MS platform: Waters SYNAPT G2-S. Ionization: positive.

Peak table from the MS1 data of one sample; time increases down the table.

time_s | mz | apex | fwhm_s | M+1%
884 | 236.091 | 4.7e2 | 9 | -
884 | 581.291 | 4.5e2 | 5 | -
884 | 349.329 | 9.0e2 | 13 | -
884 | 556.253 | 8.2e2 | 2 | -
884 | 502.199 | 7.0e2 | 5 | -
884 | 576.265 | 6.5e2 | 4 | -
884 | 544.170 | 6.4e2 | 12 | -
884 | 679.339 | 5.9e2 | 2 | -
884 | 449.199 | 5.9e2 | 8 | -
884 | 887.422 | 5.5e2 | 4 | -
884 | 565.272 | 5.5e2 | 7 | -
884 | 778.385 | 4.9e2 | 7 | -
884 | 470.133 | 4.6e2 | 6 | -
884 | 790.358 | 5.0e2 | 6 | -
885 | 647.301 | 7.0e2 | 5 | -
885 | 813.403 | 4.9e2 | 3 | -
885 | 817.394 | 4.6e2 | 9 | -
885 | 533.222 | 6.1e2 | 8 | -
885 | 268.263 | 5.4e2 | 10 | -
885 | 297.144 | 4.9e2 | 5 | -
886 | 510.253 | 6.4e2 | 4 | -
886 | 551.270 | 5.8e2 | 3 | -
886 | 254.122 | 5.4e2 | 11 | -
886 | 252.122 | 4.5e2 | 3 | -
887 | 576.271 | 9.1e2 | 9 | -
887 | 706.345 | 8.2e2 | 5 | 43
887 | 742.368 | 7.0e2 | 8 | -
887 | 622.307 | 6.3e2 | 10 | -
887 | 686.244 | 6.2e2 | 20 | -
887 | 591.276 | 6.0e2 | 4 | -
887 | 810.420 | 5.5e2 | 6 | -
887 | 647.313 | 5.5e2 | 6 | -
887 | 329.105 | 9.4e2 | 5 | -
887 | 843.390 | 8.2e2 | 11 | -
887 | 505.232 | 7.4e2 | 18 | -
887 | 275.103 | 7.0e2 | 6 | -
887 | 636.309 | 5.8e2 | 7 | -
887 | 589.211 | 5.8e2 | 62 | -
887 | 560.224 | 5.5e2 | 9 | -
887 | 309.008 | 5.4e2 | 18 | -
887 | 489.189 | 5.9e2 | 10 | -
887 | 363.160 | 5.4e2 | 6 | -
888 | 574.240 | 4.9e2 | 4 | -
888 | 555.763 | 4.6e2 | 3 | -
890 | 789.377 | 5.5e2 | 4 | -
890 | 927.419 | 4.6e2 | 3 | -
890 | 757.282 | 6.2e2 | 7 | -
890 | 812.344 | 5.2e2 | 10 | -
890 | 405.168 | 4.9e2 | 11 | -
890 | 691.343 | 4.8e2 | 3 | -
891 | 608.301 | 6.4e2 | 10 | -
891 | 670.829 | 5.3e2 | 5 | -
891 | 560.239 | 7.3e2 | 6 | -
891 | 416.157 | 7.0e2 | 14 | -
891 | 557.222 | 6.7e2 | 4 | -
891 | 611.182 | 5.7e2 | 12 | -
891 | 439.219 | 5.5e2 | 38 | -
891 | 786.342 | 5.3e2 | 6 | -
891 | 457.162 | 5.0e2 | 6 | -
891 | 510.255 | 6.8e2 | 2 | -
891 | 295.128 | 6.8e2 | 10 | -
891 | 485.203 | 6.5e2 | 12 | -
891 | 812.901 | 5.9e2 | 3 | -
891 | 518.175 | 5.5e2 | 22 | -
891 | 246.079 | 5.4e2 | 6 | -
891 | 596.234 | 5.2e2 | 3 | -
892 | 739.384 | 4.7e2 | 8 | -
892 | 843.393 | 4.5e2 | 3 | -
892 | 715.310 | 6.7e2 | 22 | -
892 | 718.342 | 5.7e2 | 5 | -
893 | 785.345 | 7.7e2 | 16 | -
893 | 702.314 | 7.2e2 | 5 | -
893 | 524.224 | 6.6e2 | 13 | -
893 | 347.134 | 6.4e2 | 7 | -
893 | 631.289 | 5.8e2 | 3 | -
893 | 605.282 | 5.3e2 | 3 | -
893 | 542.217 | 5.1e2 | 4 | -
893 | 410.181 | 4.9e2 | 5 | -
893 | 575.235 | 4.8e2 | 6 | -
893 | 364.141 | 7.1e2 | 51 | -
893 | 361.141 | 5.5e2 | 11 | -
893 | 454.157 | 5.5e2 | 3 | -
893 | 415.171 | 5.0e2 | 10 | -
893 | 727.355 | 4.8e2 | 2 | -
893 | 556.250 | 6.7e2 | 6 | -
893 | 745.362 | 6.0e2 | 2 | -
893 | 551.250 | 5.9e2 | 3 | -
893 | 767.395 | 5.9e2 | 4 | -
893 | 857.431 | 5.3e2 | 5 | -
893 | 183.084 | 4.9e2 | 21 | -
893 | 447.137 | 4.8e2 | 8 | -
893 | 520.242 | 4.7e2 | 7 | -
894 | 324.155 | 8.5e2 | 11 | -
894 | 412.218 | 6.0e2 | 16 | -
894 | 675.333 | 4.8e2 | 6 | -
894 | 610.179 | 9.4e2 | 4 | -
894 | 462.195 | 9.1e2 | 3 | -
894 | 307.129 | 7.7e2 | 13 | -
894 | 258.279 | 6.2e2 | 8 | -
894 | 303.088 | 5.9e2 | 4 | -
894 | 560.244 | 5.7e2 | 9 | -
894 | 515.211 | 5.6e2 | 7 | -
894 | 507.216 | 4.8e2 | 13 | -
894 | 634.447 | 4.5e2 | 1 | -
894 | 719.325 | 6.6e2 | 7 | -
894 | 533.227 | 5.0e2 | 18 | -
894 | 397.140 | 4.9e2 | 18 | -
895 | 208.098 | 8.1e2 | 3 | -
895 | 777.386 | 5.6e2 | 5 | -
895 | 329.103 | 6.5e2 | 5 | -
895 | 434.194 | 5.4e2 | 7 | -
895 | 431.164 | 5.1e2 | 5 | -
895 | 343.295 | 4.5e2 | 3 | -
895 | 786.343 | 4.5e2 | 2 | -
896 | 515.222 | 5.7e2 | 4 | -
897 | 347.313 | 8.7e2 | 29 | -
897 | 347.127 | 5.9e2 | 5 | -
897 | 474.186 | 5.1e2 | 8 | -
897 | 659.247 | 8.3e2 | 2 | -
897 | 719.334 | 7.2e2 | 4 | -
897 | 615.208 | 7.0e2 | 12 | -
897 | 843.391 | 6.4e2 | 11 | -
897 | 453.189 | 6.4e2 | 32 | -
897 | 545.224 | 5.8e2 | 10 | -
897 | 486.187 | 5.5e2 | 11 | -
897 | 295.128 | 6.7e2 | 12 | -
897 | 551.259 | 5.6e2 | 5 | -
897 | 489.208 | 4.6e2 | 8 | -
898 | 757.281 | 4.5e2 | 3 | -
898 | 533.245 | 8.6e2 | 24 | 48
898 | 611.183 | 8.1e2 | 3 | -
898 | 433.160 | 5.9e2 | 12 | -
898 | 574.251 | 4.8e2 | 12 | -
899 | 251.039 | 5.1e2 | 8 | -
899 | 816.389 | 4.5e2 | 6 | -
899 | 644.269 | 6.4e2 | 6 | -
899 | 156.962 | 5.9e2 | 26 | -
899 | 485.207 | 5.5e2 | 9 | -
899 | 489.188 | 5.3e2 | 9 | -
899 | 647.307 | 5.1e2 | 14 | -
899 | 328.119 | 4.6e2 | 8 | -
900 | 745.365 | 4.6e2 | 6 | -
901 | 351.157 | 7.3e2 | 4 | -
901 | 433.166 | 6.9e2 | 8 | -
901 | 246.078 | 5.3e2 | 15 | -
902 | 648.288 | 6.5e2 | 13 | -
904 | 374.141 | 5.1e2 | 5 | -
905 | 111.092 | 7.7e2 | 7 | -
905 | 272.094 | 5.3e2 | 26 | -
906 | 611.186 | 9.0e2 | 3 | -
906 | 275.095 | 5.9e2 | 10 | -
906 | 485.201 | 5.2e2 | 12 | -
907 | 435.173 | 5.7e2 | 4 | -
907 | 462.194 | 6.6e2 | 7 | -
907 | 528.196 | 6.4e2 | 5 | -
907 | 405.166 | 4.8e2 | 8 | -
909 | 261.078 | 4.6e2 | 14 | -
910 | 158.951 | 5.7e2 | 13 | -
911 | 206.994 | 6.7e2 | 14 | -
911 | 303.088 | 6.2e2 | 11 | -
911 | 329.102 | 6.0e2 | 12 | -
911 | 432.184 | 5.5e2 | 3 | -
911 | 462.202 | 5.1e2 | 2 | -
911 | 604.282 | 4.7e2 | 6 | -
911 | 278.102 | 4.7e2 | 2 | -
911 | 643.271 | 9.0e2 | 5 | -
911 | 159.048 | 5.1e2 | 6 | -
912 | 268.299 | 5.3e2 | 11 | -
912 | 621.287 | 5.9e2 | 5 | -
912 | 304.083 | 5.0e2 | 9 | -
912 | 785.345 | 4.7e2 | 3 | -
913 | 276.091 | 5.7e2 | 5 | -
913 | 378.164 | 5.4e2 | 8 | -
913 | 309.008 | 4.9e2 | 10 | -
913 | 434.192 | 6.1e2 | 5 | -
913 | 361.138 | 4.9e2 | 16 | -
913 | 536.162 | 7.3e2 | 11 | -
913 | 486.187 | 6.5e2 | 7 | -
913 | 258.279 | 5.0e2 | 11 | -
913 | 324.143 | 4.8e2 | 5 | -
913 | 603.269 | 4.7e2 | 4 | -
914 | 444.180 | 7.1e2 | 8 | -
914 | 701.321 | 4.6e2 | 14 | -
914 | 329.105 | 8.4e2 | 7 | -
914 | 241.271 | 6.6e2 | 7 | -
914 | 612.186 | 5.5e2 | 3 | -
916 | 488.509 | 4.5e2 | 15 | -
918 | 111.092 | 5.7e2 | 7 | -
919 | 603.278 | 8.1e2 | 14 | -
920 | 466.231 | 7.0e2 | 16 | -
920 | 430.154 | 5.1e2 | 4 | -
921 | 1055.288 | 9.0e2 | 6 | -
921 | 516.540 | 8.6e2 | 21 | -
921 | 674.320 | 6.3e2 | 4 | -
921 | 359.122 | 6.2e2 | 8 | -
921 | 400.139 | 5.9e2 | 12 | -
921 | 304.084 | 5.9e2 | 15 | -
921 | 194.118 | 5.6e2 | 19 | -
921 | 506.218 | 5.3e2 | 4 | -
922 | 501.199 | 4.8e2 | 12 | -
